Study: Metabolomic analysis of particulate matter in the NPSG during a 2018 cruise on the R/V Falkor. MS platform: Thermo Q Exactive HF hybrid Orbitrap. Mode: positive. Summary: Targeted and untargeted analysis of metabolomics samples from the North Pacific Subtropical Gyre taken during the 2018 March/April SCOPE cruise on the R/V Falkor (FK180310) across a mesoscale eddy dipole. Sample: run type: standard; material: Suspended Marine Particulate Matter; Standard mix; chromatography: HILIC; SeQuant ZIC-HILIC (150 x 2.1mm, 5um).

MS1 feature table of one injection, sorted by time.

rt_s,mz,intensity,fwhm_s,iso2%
397,288.181,1.1e5,422,-
397,223.133,8.5e4,326,-
397,133.101,5.8e4,14,-
397,374.217,5.8e4,59,-
397,106.065,5.6e4,65,-
397,236.953,5.5e4,94,-
397,125.090,5.2e4,56,-
397,221.117,4.7e4,13,-
397,271.116,4.5e4,6,-
397,214.107,4.3e4,7,-
397,179.143,4.3e4,6,-
397,167.118,4.1e4,7,-
398,123.103,1.7e5,15,-
398,126.104,1.0e5,12,-
398,247.167,8.0e4,110,-
398,406.243,7.9e4,64,-
398,169.122,6.6e4,106,-
398,285.133,6.4e4,25,-
398,292.139,6.4e4,156,-
398,98.069,5.9e4,54,-
398,137.071,5.8e4,15,-
398,244.935,5.8e4,12,-
398,134.071,5.3e4,11,-
398,325.201,5.0e4,19,-
399,118.418,1.4e5,23,-
399,261.133,6.9e4,285,-
399,332.170,4.8e4,14,-
399,183.113,4.7e4,6,-
399,223.096,4.6e4,5,-
399,284.149,3.8e4,8,-
399,294.155,5.4e4,111,-
399,83.536,5.4e4,7,-
399,113.096,4.5e4,21,-
399,284.295,4.4e4,16,-
400,127.076,1.7e5,149,-
400,183.076,1.5e5,22,-
400,360.202,6.1e4,49,-
400,315.180,6.0e4,385,-
400,390.248,5.0e4,8,-
400,114.055,4.9e4,48,-
